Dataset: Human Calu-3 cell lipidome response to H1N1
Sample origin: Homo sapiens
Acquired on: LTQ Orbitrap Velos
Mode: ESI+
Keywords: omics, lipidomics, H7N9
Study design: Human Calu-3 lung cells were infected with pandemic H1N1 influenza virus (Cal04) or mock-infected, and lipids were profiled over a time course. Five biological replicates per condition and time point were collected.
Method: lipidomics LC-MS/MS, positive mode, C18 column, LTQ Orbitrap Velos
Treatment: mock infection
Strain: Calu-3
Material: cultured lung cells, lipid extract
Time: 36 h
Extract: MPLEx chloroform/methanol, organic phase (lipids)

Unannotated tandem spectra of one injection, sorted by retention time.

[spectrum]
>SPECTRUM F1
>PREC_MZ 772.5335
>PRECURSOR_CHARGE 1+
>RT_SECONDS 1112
184.0554(914)
185.0916(110)
239.9216(107)
251.0864(86)
460.3500(78)
488.3257(82)
490.2924(123)
524.3820(92)
544.2230(1000)
545.4492(147)
669.7771(82)
673.5127(185)
684.1470(103)
700.6316(82)
712.6013(290)
713.5466(559)
714.3724(129)
728.5724(104)
729.4935(101)
736.3646(111)
754.4513(267)
763.7074(172)

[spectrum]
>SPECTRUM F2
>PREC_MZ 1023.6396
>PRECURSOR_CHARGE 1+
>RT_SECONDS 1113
104.1071(1000)
184.0735(33)
485.2636(401)
504.3443(53)
544.3344(143)
624.2944(34)
920.6290(50)
938.6320(31)

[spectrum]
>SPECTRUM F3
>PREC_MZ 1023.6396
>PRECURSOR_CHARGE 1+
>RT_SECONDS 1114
544.3345(1000)
545.1401(32)
584.3000(35)
604.4816(40)
686.3927(36)
741.1017(37)
742.2256(31)
794.5927(51)
944.4225(66)
962.7498(720)
963.7919(189)
964.6663(154)
967.8298(38)
1004.8444(38)
1005.5504(49)

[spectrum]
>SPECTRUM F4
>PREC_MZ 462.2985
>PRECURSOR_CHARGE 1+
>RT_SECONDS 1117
265.2247(78)
308.3250(144)
419.2171(1000)
433.2759(37)
444.2826(260)

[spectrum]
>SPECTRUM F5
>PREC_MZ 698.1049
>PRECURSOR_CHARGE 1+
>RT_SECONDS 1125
392.9732(182)
425.1085(152)
441.1243(145)
469.1040(161)
504.2939(346)
507.3825(147)
512.3618(217)
514.4485(167)
517.3625(252)
523.4814(244)
569.1863(183)
599.6540(208)
600.5295(191)
637.2397(336)
638.4256(833)
639.5804(252)
641.5029(296)
642.4752(338)
653.5178(388)
667.6680(186)
679.3772(1000)
680.3815(272)

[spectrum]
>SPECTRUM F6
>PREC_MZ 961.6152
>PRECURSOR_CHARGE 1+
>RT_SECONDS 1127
148.1293(62)
155.0098(94)
184.0747(65)
266.1656(55)
280.2146(66)
339.2890(855)
340.2920(1000)
341.2946(412)
347.2493(67)
377.0518(56)
492.1879(63)
841.1044(56)

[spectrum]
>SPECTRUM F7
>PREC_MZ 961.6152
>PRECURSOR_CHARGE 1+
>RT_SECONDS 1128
339.2783(124)
340.3120(96)
341.3156(65)
462.2535(145)
463.3792(249)
464.3930(134)
480.3313(757)
481.3208(1000)
482.3612(629)
733.5875(76)
900.3928(31)
929.4686(31)
943.5500(147)
944.5947(47)

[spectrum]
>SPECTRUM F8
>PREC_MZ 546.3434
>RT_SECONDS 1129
184.0630(48)
485.1590(174)
486.2556(276)
487.2790(1000)
489.2594(43)
490.2125(223)
528.3235(271)
529.3290(392)

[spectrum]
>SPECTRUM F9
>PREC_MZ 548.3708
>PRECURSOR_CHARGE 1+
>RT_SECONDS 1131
183.9606(911)
207.9194(44)
443.2075(258)
461.2550(181)
489.2515(76)
513.3878(63)
518.3746(68)
530.3472(1000)
531.3501(63)

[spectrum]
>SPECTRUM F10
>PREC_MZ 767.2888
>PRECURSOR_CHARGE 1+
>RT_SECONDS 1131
214.9528(33)
359.0471(44)
399.0782(1000)
415.1092(152)
417.0889(107)
433.1199(569)
767.2904(93)

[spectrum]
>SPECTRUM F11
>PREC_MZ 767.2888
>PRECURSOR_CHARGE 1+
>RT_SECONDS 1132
399.0400(140)
415.0916(453)
767.2887(1000)

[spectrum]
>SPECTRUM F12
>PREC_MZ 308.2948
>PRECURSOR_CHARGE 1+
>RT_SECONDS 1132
91.0544(10)
205.1005(7)
218.1097(7)
231.1159(9)
266.9899(11)
290.1756(10)
308.2947(1000)

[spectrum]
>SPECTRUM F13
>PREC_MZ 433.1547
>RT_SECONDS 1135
215.0722(113)
223.0193(78)
244.9818(103)
271.1647(57)
279.0913(311)
295.1822(35)
320.9771(484)
322.8918(130)
335.1544(457)
377.0851(1000)

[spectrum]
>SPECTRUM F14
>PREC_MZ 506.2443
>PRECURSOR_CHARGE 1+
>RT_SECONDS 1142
99.8858(125)
104.1071(1000)
184.0735(327)
187.0928(138)
202.8663(142)
243.1321(122)
255.1743(118)
263.9180(139)
365.3049(903)
398.8351(157)
422.9898(122)
447.2783(473)
449.0490(120)
477.4757(124)

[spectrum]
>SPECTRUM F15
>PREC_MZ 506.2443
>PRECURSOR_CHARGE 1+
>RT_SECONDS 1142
138.0408(33)
250.2212(118)
365.2703(833)
365.9967(52)
445.2659(57)
446.2589(55)
447.2464(61)
463.1842(43)
487.6835(115)
489.3116(1000)

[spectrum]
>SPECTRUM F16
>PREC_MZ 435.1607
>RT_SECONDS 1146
210.7974(87)
212.9348(37)
228.9042(90)
244.9551(33)
246.9245(45)
279.1503(79)
280.0159(44)
281.0932(112)
320.8226(269)
322.0323(103)
322.8741(861)
324.8313(233)
335.0702(54)
337.2032(149)
377.0971(46)
378.0439(317)
379.0600(1000)
417.2246(88)

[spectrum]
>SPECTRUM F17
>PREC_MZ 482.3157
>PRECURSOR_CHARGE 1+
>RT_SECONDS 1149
104.1262(39)
339.3782(45)
341.2898(232)
421.3261(42)
464.2948(1000)
465.4383(138)

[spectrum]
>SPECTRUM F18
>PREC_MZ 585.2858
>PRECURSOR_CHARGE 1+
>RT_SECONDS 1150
220.1691(55)
297.1727(53)
371.2119(66)
379.1820(44)
455.4136(98)
481.3075(60)
509.4565(85)
510.2786(131)
511.3527(185)
512.4435(46)
524.3792(219)
525.3633(467)
526.2232(88)
527.2705(99)
528.4915(68)
542.4114(83)
556.2221(47)
557.4209(46)
564.7111(45)
566.6775(93)
567.3630(1000)
568.4231(339)

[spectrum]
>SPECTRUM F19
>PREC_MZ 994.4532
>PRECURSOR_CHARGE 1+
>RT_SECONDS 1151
554.2057(260)
638.3744(342)
641.3411(331)
652.0950(284)
766.5236(304)
848.5970(257)
863.6116(263)
891.2852(254)
909.0786(389)
911.5166(325)
921.7738(402)
933.6487(868)
934.4580(390)
935.6273(343)
937.7487(296)
950.5227(388)
958.8187(249)
964.1360(336)
974.4608(493)
977.0206(1000)
977.6721(262)
984.8276(277)

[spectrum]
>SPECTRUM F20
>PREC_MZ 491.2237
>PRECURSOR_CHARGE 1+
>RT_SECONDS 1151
117.0101(358)
118.0136(82)
147.0205(451)
148.0237(109)
149.0246(84)
165.0311(98)
166.0346(69)
175.0151(76)
184.0733(243)
241.0627(57)
242.0640(66)
321.0284(316)
322.0317(543)
323.0337(715)
348.0784(63)
349.0858(86)
377.0852(184)
378.0949(634)
379.0969(1000)
434.1575(242)
435.1596(882)
491.2189(828)

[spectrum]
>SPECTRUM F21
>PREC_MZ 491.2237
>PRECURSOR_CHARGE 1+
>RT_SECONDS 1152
137.1816(43)
297.2280(48)
339.1077(82)
377.1340(42)
378.1104(86)
379.1289(258)
387.9315(51)
402.8441(92)
419.4285(47)
431.3006(54)
433.4695(85)
434.2788(346)
435.1439(1000)
472.4039(124)
482.3236(114)

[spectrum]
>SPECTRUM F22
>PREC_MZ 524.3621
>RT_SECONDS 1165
183.9994(141)
185.0102(53)
186.0401(35)
339.2410(56)
463.2082(454)
504.3372(51)
506.3351(1000)
507.3459(115)

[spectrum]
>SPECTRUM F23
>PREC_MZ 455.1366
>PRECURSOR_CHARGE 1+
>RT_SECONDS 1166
156.1533(82)
157.1646(92)
157.8140(106)
213.0605(343)
227.2393(152)
273.1412(159)
292.8437(83)
301.2771(98)
314.3741(143)
319.1060(79)
374.9834(219)
382.0268(77)
392.0306(108)
395.2535(255)
397.2287(99)
400.2858(125)
409.2751(102)
425.9296(128)
428.1130(78)
437.3586(1000)
438.2355(134)
446.9644(438)

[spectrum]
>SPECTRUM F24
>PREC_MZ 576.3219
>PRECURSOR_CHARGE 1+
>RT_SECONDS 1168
391.3141(47)
413.2724(30)
433.1635(1000)
455.8393(39)
473.2533(56)
489.3527(69)
502.4357(43)
515.2386(44)
516.2829(67)
517.3451(79)
518.3458(96)
520.2482(53)
531.3274(96)
532.3975(42)
540.8425(37)
545.6579(59)
546.3177(38)
548.1630(70)
557.6806(91)
558.3669(274)
559.3401(331)
567.9251(70)

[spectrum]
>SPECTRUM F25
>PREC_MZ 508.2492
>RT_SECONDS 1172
184.0672(45)
371.4132(37)
410.4776(45)
421.3361(1000)
445.1652(32)
448.0383(49)
449.1745(39)
449.9867(76)
464.0895(33)
490.2402(244)
491.4691(105)

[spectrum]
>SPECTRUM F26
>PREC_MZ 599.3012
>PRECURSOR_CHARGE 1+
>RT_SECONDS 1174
240.1746(165)
242.0541(119)
302.9623(157)
367.3912(142)
403.3032(97)
413.0657(91)
437.2780(98)
453.1176(136)
468.4772(126)
480.4323(141)
501.3180(334)
502.4159(91)
525.3109(116)
539.2163(129)
541.2172(219)
544.2963(164)
553.5056(221)
568.9937(206)
573.6152(242)
580.8056(584)
581.4676(1000)
595.7766(104)

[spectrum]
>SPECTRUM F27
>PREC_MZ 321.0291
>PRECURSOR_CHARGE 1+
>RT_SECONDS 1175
147.0338(1000)
161.1454(133)
164.0546(47)
164.8713(61)
175.0570(143)
177.2183(62)
179.1340(50)
192.9776(49)
208.9870(132)
211.0199(154)
217.1046(64)
222.1357(106)
223.1244(97)
235.0898(54)
237.2117(64)
241.0387(253)
243.1066(88)
255.0565(94)
285.2320(79)
288.1580(49)
303.2468(324)
307.0530(57)

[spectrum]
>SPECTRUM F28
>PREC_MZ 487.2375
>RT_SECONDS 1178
217.0579(43)
235.0643(565)
281.0248(1000)
431.1798(121)

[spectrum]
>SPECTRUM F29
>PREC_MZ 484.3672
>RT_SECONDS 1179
104.0554(1000)
105.0508(514)
106.1238(108)
339.2576(31)
424.3749(39)
425.2739(48)
466.3198(143)
467.3196(141)
475.7272(39)

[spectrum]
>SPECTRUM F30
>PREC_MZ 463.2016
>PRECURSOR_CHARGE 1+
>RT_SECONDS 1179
161.0361(93)
163.0518(190)
165.0674(38)
177.0673(97)
179.0467(105)
193.0622(495)
197.0572(59)
211.0728(81)
243.0177(40)
257.0338(1000)
431.1747(49)
463.1995(605)

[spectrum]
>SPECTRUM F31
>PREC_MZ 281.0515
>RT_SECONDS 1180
147.1799(35)
149.1134(88)
168.1072(32)
179.2140(79)
189.1982(32)
245.2135(301)
246.2786(35)
263.2341(1000)
264.2758(92)

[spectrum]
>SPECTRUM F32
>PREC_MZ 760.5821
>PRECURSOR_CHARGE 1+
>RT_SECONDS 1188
184.0118(413)
281.0690(49)
282.1689(30)
283.0792(38)
285.3266(32)
353.1870(30)
430.1587(34)
503.2459(35)
504.2721(42)
505.2386(65)
547.3350(284)
575.6005(40)
606.6423(40)
699.5875(69)
700.7283(36)
742.3672(73)
743.5775(1000)

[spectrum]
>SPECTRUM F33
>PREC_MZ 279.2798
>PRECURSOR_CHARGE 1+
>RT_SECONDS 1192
149.0233(17)
174.9996(5)
279.2795(1000)

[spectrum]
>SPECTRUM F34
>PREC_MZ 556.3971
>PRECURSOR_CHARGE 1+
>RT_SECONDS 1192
104.1071(1000)
124.9998(40)
184.0731(390)
556.3967(122)

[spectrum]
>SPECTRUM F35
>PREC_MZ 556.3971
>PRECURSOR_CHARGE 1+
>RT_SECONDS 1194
184.0591(108)
240.0588(56)
283.2428(89)
302.0439(67)
371.2152(323)
415.3577(322)
469.2683(62)
482.4108(89)
493.3414(59)
495.3053(85)
496.3280(503)
497.3907(352)
498.2912(230)
512.3008(77)
514.3254(60)
520.2256(124)
521.3293(84)
537.6859(98)
538.3780(673)
539.3896(1000)
547.3349(166)
548.1790(88)

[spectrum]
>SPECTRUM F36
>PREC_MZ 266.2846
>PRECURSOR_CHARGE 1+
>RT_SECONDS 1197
101.1013(126)
120.0843(112)
125.9608(120)
142.1833(61)
151.9055(107)
164.0979(234)
177.0947(119)
194.1781(169)
197.1990(205)
207.0439(84)
208.1294(148)
223.0805(258)
224.9774(184)
230.1975(261)
248.0920(1000)
249.2365(544)

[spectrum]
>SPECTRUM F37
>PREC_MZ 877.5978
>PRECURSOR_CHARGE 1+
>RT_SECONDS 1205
420.2361(97)
438.3284(555)
439.4573(1000)
440.3107(785)
482.3247(95)
525.1830(176)
591.4932(87)
639.4847(111)
662.5897(121)
692.7585(119)
717.5697(99)
779.7317(191)
814.5140(132)
817.6979(220)
818.7390(93)
819.6725(420)
833.6360(114)
841.5343(297)
847.0640(280)
857.0382(103)
859.5808(265)
860.5015(197)

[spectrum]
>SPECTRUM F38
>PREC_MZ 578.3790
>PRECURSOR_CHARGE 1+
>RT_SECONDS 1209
393.3876(43)
518.3188(47)
519.3147(1000)
560.4058(133)
561.3872(37)

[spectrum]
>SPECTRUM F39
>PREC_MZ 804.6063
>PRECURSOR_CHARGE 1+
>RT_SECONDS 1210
184.0013(60)
309.1312(40)
329.3555(47)
591.5170(118)
619.6050(121)
728.5640(41)
730.1556(32)
745.6384(30)
774.3867(58)
786.7853(146)
787.5962(1000)

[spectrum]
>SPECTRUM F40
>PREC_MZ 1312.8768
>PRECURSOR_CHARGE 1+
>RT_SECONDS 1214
349.2368(364)
407.3121(294)
581.3796(296)
622.5011(310)
819.6945(466)
914.2870(1000)
934.9041(280)
981.9917(302)
988.4863(344)
1016.4398(478)
1133.3191(335)
1164.1598(544)
1212.6465(322)
1225.7203(626)
1234.5151(267)
1251.7810(964)
1252.3922(410)
1269.4167(326)
1272.0037(332)
1293.9133(574)
1295.4235(364)
1296.0693(517)

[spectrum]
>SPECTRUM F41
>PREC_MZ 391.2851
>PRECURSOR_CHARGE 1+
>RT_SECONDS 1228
113.0617(186)
148.9820(578)
166.9371(212)
261.0773(156)
277.7249(34)
279.0352(1000)
333.3137(37)
335.0797(100)
364.2292(36)
373.3477(55)

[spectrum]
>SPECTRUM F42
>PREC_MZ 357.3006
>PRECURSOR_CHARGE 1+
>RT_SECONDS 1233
105.1021(63)
157.1718(44)
179.1757(103)
217.0940(48)
265.2566(511)
267.9435(121)
268.9791(1000)
269.9596(154)
271.8620(50)
283.3137(281)
293.1813(33)
296.3550(56)
299.8247(122)
339.1316(555)
340.0978(199)
349.2798(140)

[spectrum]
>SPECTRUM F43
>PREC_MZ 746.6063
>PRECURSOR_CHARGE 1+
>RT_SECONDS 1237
184.0124(1000)
364.3544(38)
504.2214(47)
508.4688(39)
530.3390(42)
547.3302(177)
605.6301(83)
643.3162(169)
644.2435(59)
661.1975(47)
685.0864(135)
686.2638(45)
687.3629(59)
688.3893(49)
695.2649(82)
703.5133(96)
710.3965(113)
714.4528(42)
716.6788(63)
724.2743(60)
728.4299(244)
729.5732(362)

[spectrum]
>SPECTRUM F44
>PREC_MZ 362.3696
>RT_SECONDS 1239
119.0858(561)
120.0890(626)
121.0924(153)
240.2686(41)
241.2721(161)
242.2752(108)
243.2878(29)
244.2912(23)
362.3696(1000)

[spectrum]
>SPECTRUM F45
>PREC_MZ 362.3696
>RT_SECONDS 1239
119.0155(547)
120.0925(490)
121.1380(88)
241.2489(953)
242.2160(1000)
243.2604(241)

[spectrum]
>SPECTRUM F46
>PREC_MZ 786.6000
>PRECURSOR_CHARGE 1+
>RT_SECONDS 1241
184.0421(1000)
421.3519(117)
447.0816(50)
503.1907(122)
522.3597(60)
596.2820(71)
601.5138(132)
604.4408(69)
645.6354(80)
659.3999(71)
701.1752(73)
710.4858(81)
719.7197(121)
723.2715(62)
725.4868(54)
726.4648(76)
727.3746(390)
728.5903(80)
750.5293(58)
761.3185(59)
768.6327(515)
769.5743(222)

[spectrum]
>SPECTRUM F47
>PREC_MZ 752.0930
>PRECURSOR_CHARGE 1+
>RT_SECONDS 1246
170.9683(106)
653.5929(241)
678.5859(33)
691.4237(49)
692.4921(42)
733.4390(152)
735.0317(1000)

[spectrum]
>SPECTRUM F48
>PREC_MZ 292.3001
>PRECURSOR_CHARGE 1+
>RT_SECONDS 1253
123.0983(106)
137.1793(85)
151.1285(83)
162.1452(82)
170.0754(101)
193.2007(65)
196.1280(71)
203.0852(147)
204.0045(83)
221.1827(187)
232.1067(113)
233.1147(145)
234.1858(113)
235.2027(245)
246.1220(74)
248.1640(82)
249.1762(73)
257.1536(188)
264.2292(122)
274.2095(1000)
275.1812(493)
283.3418(116)

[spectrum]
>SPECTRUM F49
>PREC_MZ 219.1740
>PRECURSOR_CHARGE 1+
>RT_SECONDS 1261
140.9493(54)
145.0336(413)
163.0747(430)
175.1072(140)
191.1933(183)
203.1368(1000)

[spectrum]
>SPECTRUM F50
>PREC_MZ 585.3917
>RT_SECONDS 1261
133.0859(91)
163.1116(38)
219.1741(899)
220.1775(1000)
221.1804(409)

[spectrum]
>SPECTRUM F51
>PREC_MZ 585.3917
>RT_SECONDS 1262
204.0779(33)
219.1066(891)
220.0974(1000)
221.0896(413)
371.2531(68)
372.3184(32)
455.2389(33)
456.2428(35)
512.2673(80)
525.2647(46)
527.1925(31)
566.7787(32)
567.4552(241)
568.4811(536)

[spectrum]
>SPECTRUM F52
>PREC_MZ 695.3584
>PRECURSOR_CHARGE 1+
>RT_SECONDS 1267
457.0883(59)
477.1131(83)
499.2940(85)
521.4133(271)
527.5554(85)
536.4706(62)
577.4646(96)
610.3706(1000)
623.4518(55)
635.4437(88)
636.9991(55)
650.8354(74)
651.7792(127)
667.4862(143)
669.2527(149)
670.0354(91)
671.3483(111)
676.5887(146)
677.6390(355)
686.0531(88)
686.9718(133)
692.5271(177)

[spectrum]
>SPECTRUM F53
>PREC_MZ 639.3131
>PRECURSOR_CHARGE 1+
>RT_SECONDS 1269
393.0861(42)
394.0897(80)
395.0917(73)
526.1832(145)
527.1862(318)
582.2460(208)
583.2486(1000)
639.3113(141)

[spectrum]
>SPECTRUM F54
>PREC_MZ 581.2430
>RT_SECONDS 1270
147.1172(31)
239.0473(35)
295.1105(23)
337.0245(164)
393.0875(295)
394.0910(36)
469.1190(128)
470.1221(24)
525.1813(711)
526.1848(159)
581.2444(1000)

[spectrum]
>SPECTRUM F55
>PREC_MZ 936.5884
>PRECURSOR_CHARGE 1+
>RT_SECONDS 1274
301.0004(196)
302.8892(119)
527.2405(65)
637.2583(653)
638.8700(264)
665.4059(149)
717.7501(395)
763.2327(203)
846.6045(1000)
895.1412(570)
914.5421(934)
921.6545(389)

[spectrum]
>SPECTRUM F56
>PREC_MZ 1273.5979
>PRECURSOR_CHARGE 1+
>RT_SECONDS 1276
525.2629(108)
581.2311(379)
637.3025(1000)

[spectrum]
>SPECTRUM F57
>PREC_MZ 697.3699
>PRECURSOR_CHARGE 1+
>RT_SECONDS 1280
119.0960(31)
133.0693(31)
173.8277(36)
195.8701(32)
295.1060(41)
318.6691(32)
376.8904(31)
393.0847(70)
525.1797(285)
581.2427(1000)
625.5944(33)
637.3046(276)
659.2820(52)

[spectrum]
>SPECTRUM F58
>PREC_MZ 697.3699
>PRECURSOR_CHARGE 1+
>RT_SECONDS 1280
285.3557(117)
329.2638(104)
370.2618(189)
416.4354(62)
445.2868(267)
475.0291(147)
482.3012(139)
511.4912(155)
577.5548(81)
604.6342(176)
605.3648(165)
609.8772(274)
610.5170(93)
628.8551(72)
637.4650(341)
653.4160(557)
659.3254(1000)
661.5229(779)
668.8784(501)
674.3041(184)
679.4623(193)
688.2561(448)

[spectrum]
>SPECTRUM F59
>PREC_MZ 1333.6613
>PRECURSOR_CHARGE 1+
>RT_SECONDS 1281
265.9826(106)
697.4322(614)
773.4860(443)
848.8662(262)
855.4996(132)
1015.5547(455)
1071.6682(635)
1232.3260(525)
1236.7357(566)
1246.4393(192)
1293.4763(1000)
1315.8540(988)

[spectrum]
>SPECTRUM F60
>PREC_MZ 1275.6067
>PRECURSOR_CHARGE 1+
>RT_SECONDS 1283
525.2769(120)
527.2805(34)
581.2291(337)
582.3164(311)
583.3323(125)
637.2747(632)
638.3444(1000)
639.3237(505)
956.8928(57)
957.9143(46)

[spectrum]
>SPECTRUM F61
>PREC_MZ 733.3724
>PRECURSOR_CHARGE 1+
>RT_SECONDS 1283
211.1121(329)
320.3767(460)
491.4302(446)
527.5100(344)
582.4994(687)
591.3534(1000)
606.8555(325)
614.3578(308)
620.0132(366)
630.3619(310)
635.2878(450)
637.4591(706)
659.4580(540)
673.7336(862)
675.1462(309)
686.4417(871)
689.4993(414)
700.3647(461)
703.4233(899)
709.9012(608)
715.1531(602)
725.3119(378)

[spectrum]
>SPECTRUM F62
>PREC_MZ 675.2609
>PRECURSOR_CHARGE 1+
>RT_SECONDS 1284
184.0728(62)
507.1478(264)
563.2108(1000)
619.2721(76)
675.2581(304)

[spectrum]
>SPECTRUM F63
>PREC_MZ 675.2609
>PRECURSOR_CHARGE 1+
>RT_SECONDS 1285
223.1389(41)
333.1251(51)
472.1940(79)
498.1552(94)
515.4515(51)
551.6942(68)
558.4814(90)
563.3814(56)
590.2086(86)
595.0138(199)
595.6177(72)
615.4247(168)
619.3101(1000)
631.5893(66)
632.6967(68)
638.4557(201)
640.7882(221)
646.8323(114)
652.0237(78)
654.9630(57)
656.4542(66)
657.3313(136)
